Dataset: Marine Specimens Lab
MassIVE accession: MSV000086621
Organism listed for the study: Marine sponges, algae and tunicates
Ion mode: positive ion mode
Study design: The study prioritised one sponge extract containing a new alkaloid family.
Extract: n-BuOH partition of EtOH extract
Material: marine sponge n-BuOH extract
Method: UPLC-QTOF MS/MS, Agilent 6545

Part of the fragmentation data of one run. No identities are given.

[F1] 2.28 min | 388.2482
55.0138:89 67.0109:90 69.0259:64 81.0237:49 93.0212:54 94.0154:60 95.0394:100 95.9959:76 105.0189:71 107.0384:59 110.0093:61 111.9883:48 119.0347:54 120.0349:41 121.0496:60 124.0234:39 145.0451:45 147.0607:40 150.0414:53 164.0544:61 190.0648:58 230.0931:51

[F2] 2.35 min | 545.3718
93.0339:28 98.0080:36 107.9940:33 109.0560:34 121.0489:41 123.0667:45 150.0393:58 152.9980:51 190.0663:31 192.0591:51 210.0943:25 217.1165:55 219.1266:28 220.1165:100 232.1167:32 233.1151:36 245.1093:31 467.2800:63 468.2667:85 469.2664:78 527.3162:76 528.3152:46

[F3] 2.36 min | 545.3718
70.0590:29 93.0639:29 105.0607:29 107.0825:29 109.0950:25 110.0558:28 123.1124:34 149.1079:27 150.0867:43 178.1143:32 192.1096:70 217.1645:43 220.1623:73 232.1639:36 262.1845:27 467.3246:27 468.3074:100 469.3116:37 485.3344:25 510.3281:30 527.3555:91 545.3690:53

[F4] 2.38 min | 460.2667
68.9933:35 70.0207:25 89.0598:40 95.9963:27 105.0236:40 107.0334:24 112.0372:31 112.0684:30 115.0087:26 121.0519:39 122.0075:28 138.0755:43 146.0053:28 149.0410:25 159.0631:34 166.0716:48 173.0758:28 178.0658:37 202.0631:32 220.1527:31 442.2136:100 443.2115:61

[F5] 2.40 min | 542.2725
67.0090:18 81.0211:15 95.0359:15 107.9960:18 147.0268:18 150.0377:39 151.0412:15 181.9906:16 190.0636:14 219.1269:16 260.0672:17 300.0650:16 440.2656:24 462.2128:69 463.2156:15 480.2277:40 506.2075:100 507.2095:19 524.2216:68 525.2225:30 526.2272:25 527.3188:30

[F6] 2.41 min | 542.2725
70.0204:21 74.0510:17 85.0153:21 95.9954:17 107.0332:18 121.0520:21 124.0698:22 147.0641:19 150.0380:52 178.0613:18 192.0594:48 210.0979:18 217.1158:19 219.0957:19 462.2144:71 463.2124:30 480.2207:58 484.2585:31 506.2097:100 507.2112:54 524.2240:81 525.2254:35

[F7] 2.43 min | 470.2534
54.9783:39 68.9908:64 81.0258:83 82.9670:43 95.0009:76 105.0217:52 107.0372:32 107.9950:100 110.0097:42 121.0472:38 122.0106:40 133.0485:32 145.0440:32 153.0011:73 162.0389:42 164.0522:64 173.0884:33 174.0821:43 185.0791:36 190.0684:41 194.0660:40 204.0828:36

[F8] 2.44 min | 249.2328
55.0158:13 56.0052:13 57.0281:26 68.0062:23 70.0220:37 71.0415:16 82.0185:23 96.0308:18 107.0245:26 108.0177:54 110.0425:18 111.0423:100 122.0336:36 123.0394:74 124.0399:17 125.0533:17 135.0402:42 136.0452:29 179.1006:85 180.1004:22 181.1127:42 193.1121:61

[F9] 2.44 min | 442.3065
67.0096:7 93.0211:8 94.0057:9 95.0132:100 95.0369:9 96.0157:5 96.0403:7 107.0353:5 112.0370:8 123.0682:8 124.0679:5 135.0616:5 137.0783:5 163.0540:5 177.0364:22 190.0422:13 191.0508:14 192.0523:5 205.0641:5 218.0694:6 260.1210:8 424.2495:6

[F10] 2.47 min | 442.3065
55.0132:14 69.0271:8 71.0050:21 81.0272:31 82.0079:11 83.0164:9 85.0199:10 93.0272:9 95.0138:100 95.9981:12 96.0178:18 105.0214:9 107.0385:8 109.0145:9 123.0670:16 164.0590:7 177.0371:23 178.0381:8 190.0421:15 191.0517:7 260.1234:34 425.2628:10

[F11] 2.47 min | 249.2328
57.0299:17 71.0047:12 80.0051:19 82.0217:9 94.0196:16 95.0242:10 107.0108:12 107.0247:40 108.0216:27 108.0302:24 109.0259:13 111.0437:38 122.0355:36 123.0417:42 125.0555:11 135.0405:26 136.0464:28 149.0573:15 178.0932:12 179.0990:21 193.1160:100 194.1160:19

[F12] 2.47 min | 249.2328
57.0269:31 68.0050:25 82.0189:19 94.0158:21 95.0174:21 96.0332:29 107.0229:65 108.0214:26 110.0292:23 110.0428:17 111.0416:80 122.0302:51 123.0393:40 124.0455:17 135.0371:45 136.0460:32 149.0527:37 151.0670:19 179.0985:85 181.1156:22 193.1151:100 194.1163:28

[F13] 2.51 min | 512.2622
81.0250:43 83.0348:20 86.0132:26 95.0103:32 96.0417:20 106.0196:16 112.0205:18 147.0764:18 148.0200:15 161.0457:18 164.0229:22 165.0406:19 176.0549:22 180.0828:18 199.0664:15 244.0399:21 262.0888:17 275.1240:22 450.2153:16 468.2180:31 494.2133:92 495.2102:100

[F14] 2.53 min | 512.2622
68.0151:3 96.0009:4 105.0200:6 132.9980:2 135.0636:2 147.0645:4 154.0300:2 173.0252:5 189.9906:5 217.0894:5 244.0688:5 247.0594:2 311.1461:4 369.1880:2 450.2120:5 467.2099:4 468.2203:6 494.2080:100 495.2112:32

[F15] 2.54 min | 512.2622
109.0504:3 112.0427:3 123.0647:5 152.0016:5 176.9890:9 183.0664:3 224.0706:6 225.0711:3 229.0985:3 245.0497:3 259.0641:5 341.1618:6 343.1664:4 366.2263:3 449.2132:3 450.2086:11 470.2699:6 494.2101:100 494.4894:3 495.2108:41 496.2078:11 497.2054:3

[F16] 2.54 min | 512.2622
95.9954:3 104.0014:3 107.0444:3 132.9976:6 137.0100:3 138.0161:3 149.0761:6 177.9841:5 216.0514:3 217.0183:3 243.0504:5 245.0463:5 292.0461:3 433.2043:5 450.2010:4 450.2363:4 456.2687:3 467.2345:5 468.2192:4 494.2090:100 495.2104:30 496.2066:11

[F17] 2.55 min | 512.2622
84.0352:4 98.0109:5 147.0590:5 161.0830:2 164.0140:3 171.0585:3 175.9784:4 176.9865:8 205.0878:2 217.0164:3 218.0169:3 235.0851:2 244.0295:3 248.0368:4 252.1789:3 263.0564:3 439.1985:4 450.2159:7 452.1822:3 494.2085:100 495.2132:47 496.2100:3

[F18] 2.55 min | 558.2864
153.0640:2 160.0238:3 161.0763:3 174.9808:3 175.9904:2 188.9992:3 205.0571:3 216.1087:2 233.0851:4 281.0506:2 285.0911:12 287.0982:2 476.2330:6 494.2467:100 495.2554:42 496.2521:11 526.2235:3 529.2204:2 543.2200:3

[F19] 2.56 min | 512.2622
80.9905:7 95.0111:9 121.0498:3 150.0743:3 150.9830:3 176.0247:3 176.9850:6 176.9984:4 177.0753:3 177.8535:2 205.9871:2 220.0452:4 332.1665:4 396.2436:2 450.1978:7 466.1960:3 468.2242:3 492.4569:3 494.2100:100 495.2087:37 496.2133:12 497.2120:4

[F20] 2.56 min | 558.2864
58.0253:3 147.0660:4 148.9688:3 161.9789:3 175.0464:3 175.9909:3 179.0694:3 246.0957:3 272.0901:3 285.0890:10 286.0919:3 324.0974:3 358.1538:6 400.2279:3 476.2299:12 477.2395:3 480.2193:3 494.2470:100 495.2498:60 496.2562:10 526.2152:3 527.2170:3

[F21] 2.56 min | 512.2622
58.0235:9 72.0394:5 94.0209:8 95.0391:6 138.0043:8 149.0765:7 176.9847:11 189.9929:13 261.0603:6 297.0981:6 331.1196:5 332.1198:7 374.2226:9 428.0617:6 450.2168:23 452.2307:7 466.2434:7 468.2236:12 494.2103:100 495.2134:75 496.2153:6 497.2272:8

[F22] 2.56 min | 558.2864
95.0411:3 105.0206:3 135.9601:3 190.0051:2 191.0685:3 232.0724:2 285.0898:6 357.1514:4 358.1507:3 476.2332:7 494.2492:100 495.2488:40 496.2512:11 526.2252:4 528.2116:2 542.2870:2 543.2120:3

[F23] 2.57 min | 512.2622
82.9643:8 95.9972:7 100.0314:27 105.0208:15 159.0351:12 166.0689:5 167.0540:7 176.9858:18 178.0747:7 189.9875:5 248.0439:5 313.0522:10 329.1194:7 440.2241:7 450.2163:12 451.2057:5 452.2495:6 455.3265:7 457.2695:8 494.2094:100 495.2105:30 496.2209:13

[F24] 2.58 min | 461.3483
55.0138:34 69.0253:66 81.0242:52 83.0380:47 95.0370:97 105.0210:44 110.0091:24 121.0490:55 123.0653:100 145.0471:41 147.0634:41 149.0520:33 150.0394:78 164.0511:30 190.0684:26 205.0870:33 220.1189:48 232.1137:59 245.1070:24 315.1725:26 385.2386:42 402.2459:53

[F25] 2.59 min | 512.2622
57.0263:22 67.0096:17 68.9877:11 81.0204:15 95.0023:13 95.0360:11 105.0221:63 109.0494:12 121.0520:18 123.0661:14 141.0000:11 150.0365:12 179.0683:13 181.0791:16 182.0831:16 188.0606:16 209.1091:11 320.1176:12 452.1986:13 494.2100:100 494.3250:12 495.2120:29

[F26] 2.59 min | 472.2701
55.0137:96 57.0309:46 81.0238:83 87.9910:49 95.0404:85 105.0216:90 107.0368:100 107.9975:58 109.0527:58 110.0155:58 119.0353:56 121.0542:76 133.0515:71 136.0266:63 145.0503:63 150.0407:53 153.0006:47 161.0462:43 164.0527:49 176.0510:58 178.0714:66 190.0700:91

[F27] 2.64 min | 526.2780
55.0543:4 83.0107:4 105.0671:6 106.0700:4 118.0232:8 120.0812:4 133.0987:7 134.0947:6 141.0538:4 176.1127:3 186.0865:4 191.0519:4 209.8099:4 436.2382:8 454.2435:4 464.2816:7 464.3276:4 481.2940:4 508.2675:100 509.2663:45 510.2673:9 526.2773:27

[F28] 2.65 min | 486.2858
67.0128:28 68.9915:68 81.0261:84 82.0254:38 82.9714:33 83.0427:38 93.0246:50 95.0410:80 105.0243:30 106.0255:32 107.0390:64 109.0533:49 110.0128:32 122.0124:84 123.0676:53 133.0499:52 135.0654:31 178.0697:64 192.0877:100 204.0886:82 205.0902:49 246.1285:31

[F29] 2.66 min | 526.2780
55.0166:6 79.0098:6 84.9807:12 94.9996:16 105.0211:16 112.9778:7 114.0162:9 123.0631:10 141.0018:17 149.0608:7 150.0403:7 156.0504:10 162.0429:6 189.9935:7 233.1199:7 257.1135:9 260.1459:9 437.1892:8 464.2234:8 508.2227:100 509.2285:31 510.2429:8

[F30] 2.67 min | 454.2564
68.9905:38 69.0289:17 74.0518:17 98.9974:23 105.0216:91 114.0509:30 119.0336:21 124.0352:27 138.9894:40 139.0063:50 145.0502:25 173.0725:61 188.0567:27 196.0744:23 221.1562:17 225.0071:15 229.0663:29 290.1557:13 311.1573:13 354.1849:18 436.2001:100 438.2018:21

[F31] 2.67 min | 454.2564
81.0243:100 95.9963:95 105.0218:43 106.9982:44 107.0348:81 117.9737:97 118.9879:58 142.0421:36 148.0600:61 163.0309:63 194.0623:65 204.0203:82 257.1414:59 285.1368:47 354.1945:24 410.1654:22 426.2032:43 436.1998:58 436.2281:50 437.1966:36 438.2100:66 454.2515:75

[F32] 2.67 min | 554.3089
83.0386:7 115.0054:10 125.0079:8 148.0225:7 159.0126:8 166.0733:9 188.0495:8 219.0305:13 220.0450:11 232.0428:8 288.1056:8 308.1655:7 492.2330:14 493.2287:12 494.2633:9 495.2964:9 521.3393:8 526.2794:12 536.2567:100 537.2574:52 538.2559:12 540.3687:8

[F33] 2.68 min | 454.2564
83.0409:11 88.0641:3 95.9924:19 114.0804:29 137.0316:25 147.0102:30 179.0385:23 190.0396:23 190.0698:16 190.1160:25 191.0350:28 223.0763:30 233.0297:10 302.1479:12 308.2188:15 339.2189:27 408.2066:32 411.2161:9 436.1953:100 437.1960:37

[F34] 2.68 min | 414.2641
54.9784:26 55.0143:54 67.0114:45 68.9915:49 69.0279:21 79.0089:40 81.0255:67 81.9835:45 82.9663:31 83.0379:21 84.9816:18 93.0226:56 95.0397:100 95.9975:100 105.0196:32 107.0351:20 109.0526:47 110.0109:31 119.0348:27 123.0675:23 124.0255:18 153.0023:27

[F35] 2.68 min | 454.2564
68.9926:100 118.9925:39 136.0281:28 139.0056:21 147.0103:57 174.0441:8 190.0278:68 191.1160:19 224.0416:24 254.1448:16 272.0703:33 285.1255:36 312.1116:25 372.2918:35 390.2363:15 392.2002:30 436.1979:55 436.2223:26 437.1972:14

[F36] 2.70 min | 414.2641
55.0146:44 56.0152:24 67.0110:24 68.9896:69 69.0262:100 79.0110:25 81.0248:84 81.9832:56 91.0074:24 93.0251:67 94.0177:26 95.0004:28 95.0387:52 95.9981:82 105.0215:25 107.0376:57 109.0534:50 110.0119:30 124.0279:36 133.0488:45 137.0719:23 153.0027:35

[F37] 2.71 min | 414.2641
56.9938:34 67.0119:40 68.9901:82 69.0256:38 79.0087:39 81.0250:73 81.9821:34 82.0210:30 82.9667:29 83.0397:62 91.0066:47 93.0228:54 95.0397:28 95.9980:100 105.0219:34 107.0371:68 107.9944:30 109.0504:28 110.0124:54 119.0340:33 123.0645:58 151.0210:28

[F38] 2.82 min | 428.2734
55.0136:34 67.0106:45 68.9885:55 81.0245:86 83.0399:43 84.9822:29 93.0218:43 95.0031:28 95.0386:100 95.9972:79 105.0206:62 109.0530:32 110.0107:81 110.0522:28 112.0254:42 119.0344:32 123.0666:42 124.0234:28 133.0522:29 150.0357:35 153.0049:28 180.0834:30

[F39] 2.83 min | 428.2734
55.0149:25 57.0285:12 67.0128:28 68.9892:32 79.0086:14 81.0244:32 82.9671:22 91.0072:14 93.0221:20 95.0026:21 95.0383:52 95.9962:36 105.0221:25 107.0344:23 109.0514:22 110.0113:100 111.0131:13 121.0133:12 123.0690:18 131.0360:13 149.0423:12 153.0046:13

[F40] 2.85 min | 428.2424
55.0132:58 67.0116:41 68.9899:31 81.0265:31 81.9814:29 83.0374:50 94.9992:39 95.0374:56 95.9960:99 96.0395:30 97.0147:28 98.0113:36 105.0189:86 107.9921:36 110.0088:100 123.0630:42 135.0302:25 136.0226:32 150.0392:27 152.0551:41 157.0454:25 336.1499:32

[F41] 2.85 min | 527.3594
70.0197:30 81.0238:95 93.0202:81 95.0358:98 109.0139:32 109.0517:45 123.0626:55 135.0618:37 149.0769:31 150.0391:100 153.0019:46 177.0513:33 178.0671:55 190.0668:46 192.0563:38 210.0914:41 220.1122:85 232.1125:40 239.1013:32 468.2722:55 469.2747:42 510.2890:35

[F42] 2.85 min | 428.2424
70.0217:28 81.0226:100 83.0376:44 91.0055:39 95.9948:34 96.0357:38 105.0201:31 108.0293:52 110.0097:47 110.0297:30 111.0077:31 125.0114:31 133.0477:43 135.0241:42 135.0601:29 147.0253:29 152.0577:46 159.0628:40 166.0379:32 166.0692:32 202.0608:34 340.1928:30

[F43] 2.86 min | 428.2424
54.9753:44 55.0140:30 56.9920:24 57.0277:36 68.9879:45 69.0270:43 70.0229:23 79.0080:25 81.0278:37 95.0367:47 96.9972:24 105.0217:100 107.0403:25 110.0093:27 123.0332:25 123.0642:42 135.0690:55 138.0398:33 152.0594:39 153.0043:38 163.0383:23 261.1098:26

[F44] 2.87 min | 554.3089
81.0634:8 88.1096:10 93.0718:10 105.0657:19 153.0473:10 175.1018:13 208.1245:10 210.0911:10 216.1428:10 267.2480:9 273.1025:9 344.2078:10 492.2692:29 492.2959:15 493.2728:16 510.3137:14 524.2890:11 536.2977:100 537.2997:28 538.3067:26 538.3524:11 554.3018:77

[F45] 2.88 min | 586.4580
60.0144:10 83.9955:10 95.0137:19 139.0713:11 151.0715:9 166.0911:13 189.0371:9 221.1422:10 223.1637:7 234.1287:9 263.1857:8 289.2053:10 289.2204:10 290.2079:9 310.1338:11 331.2505:8 335.1830:11 466.3219:8 468.3412:10 542.4305:100 543.4333:44 568.4064:17

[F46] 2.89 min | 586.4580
95.0132:9 105.0207:11 152.0741:9 158.0556:9 166.0917:17 175.0549:9 176.0910:9 179.0107:9 179.0998:16 192.0781:11 193.1140:11 207.1336:10 224.0684:8 277.2036:10 289.2027:14 359.2822:8 430.3738:9 454.3295:11 468.3456:24 512.3359:9 542.4286:100 543.4280:37

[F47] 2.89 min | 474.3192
84.0342:12 94.0154:13 119.0396:14 121.0485:17 125.0400:22 133.0508:15 134.0529:15 138.0872:11 150.0768:11 160.0164:15 176.0451:15 178.0274:11 187.0910:12 266.0894:12 290.0729:12 403.2727:11 410.2122:34 411.2161:14 412.2184:10 431.2143:12 456.2567:100 457.2544:28

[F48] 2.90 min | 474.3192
79.0066:50 81.0237:58 95.0360:61 110.0102:17 132.9998:22 151.0163:19 153.0623:16 160.0217:100 173.0248:18 174.0519:24 188.0251:15 204.0889:17 207.9906:24 234.1239:21 300.1353:16 404.1826:16 410.2138:54 411.2096:43 412.2123:13 442.1898:18 456.2610:70 456.3040:13

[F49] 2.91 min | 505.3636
55.0143:33 81.0240:15 95.0392:28 105.0207:34 107.0355:21 109.0539:23 119.0348:18 122.0518:15 123.0673:19 138.0009:26 147.0662:14 152.0183:31 164.0154:34 165.9980:31 166.0712:19 178.0298:20 178.0612:17 180.0502:19 204.0467:47 218.0622:21 222.0573:100 320.1352:31

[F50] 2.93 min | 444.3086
55.0147:24 67.0138:35 69.0293:38 80.9859:46 81.0261:34 94.0213:32 95.0384:40 100.0653:47 108.0366:39 137.0453:31 147.0644:43 151.0224:27 166.0678:45 167.0136:29 181.0813:53 186.9255:25 195.1219:35 206.0975:26 219.1122:28 220.1112:30 426.2460:100 427.2444:43

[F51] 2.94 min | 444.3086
55.0508:80 67.0514:39 81.0682:75 93.0648:32 95.0803:45 105.0663:13 106.0689:37 107.0871:16 145.1022:8 149.1245:14 154.0481:23 166.1220:15 198.1388:20 209.0789:12 222.1115:12 253.1852:13 261.1609:35 374.2388:12 409.2701:9 426.2953:100 427.2943:43 428.2795:33

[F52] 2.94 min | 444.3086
67.0526:33 81.0727:29 82.0641:40 93.0690:64 95.0842:32 96.0441:30 97.1049:39 107.0834:66 119.0896:30 133.1007:36 135.0773:22 155.1246:38 159.1163:22 171.0750:23 177.1491:27 208.0894:31 253.1641:23 258.1794:29 426.2934:100 427.2992:31 427.9159:19 444.3094:68

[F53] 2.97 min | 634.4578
71.0899:2 88.1099:2 95.0880:3 96.0673:5 105.0706:5 110.0833:2 124.1056:2 149.1046:2 153.0519:2 180.1359:2 203.1272:2 203.1423:2 219.1063:2 223.1003:2 376.2200:2 494.2579:2 546.3627:2 588.4463:2 590.4631:15 591.4666:7 592.4594:2 634.4587:100

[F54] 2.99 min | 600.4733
96.0190:16 97.0226:18 124.0459:15 151.0707:30 159.0143:12 160.0253:16 163.0961:13 165.0878:14 218.0992:12 235.1689:24 289.2166:20 468.3503:39 469.3480:21 476.2401:55 477.2372:23 512.3431:14 540.2643:24 541.2357:12 556.4453:100 557.4479:90 584.2650:73 585.2621:50

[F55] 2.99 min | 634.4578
105.0202:81 131.0750:19 166.0653:30 191.0584:16 192.0624:16 196.1108:19 214.0925:22 254.1017:17 380.2622:15 489.3271:27 502.3560:22 516.3315:16 518.2974:16 520.2202:15 530.3415:27 573.3961:18 589.3826:15 590.4299:100 591.4272:87 591.4501:41 592.4427:31 617.4000:16

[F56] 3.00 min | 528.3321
67.0106:49 68.9883:70 81.0237:95 86.0495:36 93.0212:40 95.0370:100 107.9925:73 109.0510:42 119.0321:45 121.0510:66 123.0665:51 150.0361:78 152.0534:62 153.0024:48 164.0531:73 166.0648:49 189.0690:40 190.0704:61 192.0802:43 232.1157:46 234.1298:75 246.1291:94

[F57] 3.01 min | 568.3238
68.9882:17 93.0213:19 97.0524:12 105.0203:13 112.0635:16 123.0663:17 125.0106:10 133.0511:13 135.9876:10 138.0374:16 152.0566:10 153.0015:14 178.0654:11 222.0927:11 244.0838:10 270.1253:9 436.2011:16 456.2596:14 506.2792:12 550.2745:100 551.2729:51 552.2810:18

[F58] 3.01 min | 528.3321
67.0106:23 68.9888:22 81.0232:40 93.0209:28 95.0362:56 98.0470:26 105.0205:26 122.9885:25 123.0643:45 126.9864:22 133.0492:25 135.0636:28 145.0483:27 147.0627:25 150.0342:29 152.9986:36 156.0829:42 164.0528:52 166.0651:38 190.0657:35 234.1278:76 246.1266:100

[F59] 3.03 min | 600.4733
56.9920:11 97.0260:9 105.0194:10 109.0257:8 110.0345:12 123.0290:7 138.0389:9 165.0825:11 166.0904:10 172.0337:8 179.0957:13 180.1022:11 194.1008:14 277.2043:8 289.2120:7 468.3481:7 512.3388:14 540.2335:8 556.4443:100 557.4486:36 582.4255:11 584.2578:10

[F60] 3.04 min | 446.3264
55.0148:20 67.0125:24 68.9896:16 81.0247:45 83.0397:22 93.0221:26 95.0378:91 95.9972:61 96.0378:14 105.0218:18 107.0369:23 109.0519:16 110.0141:19 121.0491:18 123.0689:18 133.0489:14 135.0651:18 136.0237:17 166.0707:100 167.0727:16 222.1279:17 248.1467:18

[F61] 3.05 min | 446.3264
55.0142:20 67.0110:32 69.0249:19 81.0240:100 83.0381:12 83.9983:22 93.0234:20 95.0389:56 95.9961:52 105.0201:23 109.0502:16 110.0093:16 119.0338:12 121.0480:25 123.0279:14 136.0674:14 147.0639:38 166.0683:61 167.0747:16 222.1269:13 236.1471:15 421.1923:14

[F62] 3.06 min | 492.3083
83.0383:12 93.0252:10 95.0360:6 133.0515:9 134.0419:11 143.0299:11 147.0605:9 152.0121:5 176.9829:19 216.0771:6 236.0582:7 237.0443:8 245.0449:12 254.0456:7 269.1233:7 292.1200:6 436.1919:8 448.1989:5 474.2567:100 475.2538:24 476.1956:5 476.2477:10

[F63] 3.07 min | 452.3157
55.0141:14 67.0116:5 69.0267:8 79.0099:6 81.0252:16 93.0226:8 95.0380:20 105.0217:100 106.0247:9 107.0369:8 109.0512:8 110.0097:5 119.0346:6 135.0662:10 147.0626:6 172.0584:5 178.0717:5 186.0408:15 200.0522:14 201.0546:4 228.0813:5 270.1328:4
